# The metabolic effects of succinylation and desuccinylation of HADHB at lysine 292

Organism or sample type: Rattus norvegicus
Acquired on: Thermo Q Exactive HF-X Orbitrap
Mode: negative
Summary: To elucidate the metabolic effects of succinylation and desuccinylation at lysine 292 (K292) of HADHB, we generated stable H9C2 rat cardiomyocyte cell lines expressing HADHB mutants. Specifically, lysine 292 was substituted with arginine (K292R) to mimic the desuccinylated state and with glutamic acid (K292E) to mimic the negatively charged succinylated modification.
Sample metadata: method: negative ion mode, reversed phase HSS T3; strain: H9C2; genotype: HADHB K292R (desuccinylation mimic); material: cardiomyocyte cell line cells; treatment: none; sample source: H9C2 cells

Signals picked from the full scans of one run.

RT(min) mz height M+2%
5.79 229.1805 4.8e5 -
5.79 212.1372 4.3e5 -
5.79 366.1749 4.0e5 -
5.80 269.1209 3.1e6 -
5.80 163.0392 1.6e6 -
5.80 329.2325 1.2e6 -
5.80 766.5307 1.1e6 -
5.80 619.2852 9.4e5 -
5.80 84.0081 9.3e5 -
5.80 751.5472 7.1e5 -
5.80 720.4948 6.4e5 -
5.80 688.5457 5.8e5 -
5.80 462.2995 4.8e5 -
5.80 258.1527 4.5e5 -
5.80 338.0475 3.9e5 -
5.80 736.5259 3.8e5 -
5.80 218.0059 3.7e5 -
5.82 286.2381 8.3e5 -
5.82 195.0651 7.1e5 -
5.82 788.5474 6.6e5 -
5.82 689.5554 5.5e5 -
5.82 308.9568 5.0e5 -
5.82 787.5974 5.0e5 -
5.82 228.1319 4.5e5 -
5.82 84.6203 4.4e5 -
5.82 438.2976 4.4e5 -
5.83 496.2694 1.1e6 -
5.83 309.2793 7.3e5 -
5.83 843.5921 7.1e5 -
5.83 759.5623 6.8e5 -
5.83 866.5941 5.6e5 -
5.83 820.5974 4.9e5 -
5.83 485.2815 4.8e5 -
5.83 126.0299 4.1e5 -
5.83 768.5289 4.1e5 -
5.83 389.2903 4.0e5 -
5.83 461.6820 3.8e5 -
5.83 84.9896 3.6e5 -
5.84 450.2992 5.4e5 -
5.84 155.1065 4.9e5 -
5.84 510.2913 4.6e5 -
5.84 452.2771 4.0e5 -
5.86 241.1440 5.0e6 -
5.86 274.2013 4.4e6 -
5.86 207.1019 4.0e6 -
5.86 239.1283 2.0e6 -
5.86 285.1343 8.5e5 -
5.86 742.5387 5.7e5 -
5.87 301.1197 2.5e6 -
5.87 195.1383 1.6e6 -
5.88 276.1592 5.2e6 -
5.88 263.1303 2.3e6 -
5.88 687.5468 2.2e6 -
5.88 764.5379 2.1e6 -
5.88 778.5642 1.4e6 -
5.88 248.0799 1.4e6 -
5.88 436.2816 1.2e6 -
5.89 313.0776 4.9e6 -
5.89 165.0397 3.8e6 -
5.89 237.0582 3.6e6 -
5.89 149.0089 3.3e6 -
5.89 276.0362 3.3e6 -
5.89 177.0375 3.1e6 -
5.89 240.0304 2.7e6 -
5.89 321.0619 2.1e6 -
5.89 227.0213 2.0e6 -
5.89 242.0394 1.9e6 -
5.89 723.5151 1.8e6 -
5.89 842.5941 1.7e6 -
5.89 217.0865 1.7e6 -
5.89 250.1443 1.5e6 -
5.89 840.5759 1.4e6 -
5.89 478.2928 1.2e6 -
5.89 765.5528 1.2e6 -
5.89 152.0013 9.4e5 -
5.89 788.5355 8.2e5 -
5.91 816.5768 3.5e6 -
5.91 225.0055 1.5e6 -
5.91 255.2168 1.2e6 -
5.91 716.5251 1.2e6 -
5.91 225.1485 1.1e6 -
5.91 75.0077 1.1e6 -
5.91 342.2464 1.0e6 -
5.92 791.5621 3.7e6 -
5.92 285.2066 1.9e6 -
5.92 789.6138 1.8e6 -
5.92 508.3418 1.4e6 -
5.92 297.2428 1.2e6 -
5.92 793.5752 1.2e6 -
5.92 94.9798 1.0e6 -
5.92 739.5401 8.6e5 -
5.93 219.1021 5.2e6 -
5.93 737.5364 2.4e6 -
5.93 804.5728 1.2e6 -
5.94 127.0754 2.6e6 -
5.94 261.1121 1.8e6 -
5.94 445.1842 1.5e6 -
5.97 203.1071 3.1e6 -
5.97 103.0800 2.3e6 -
5.97 91.7396 1.9e6 -
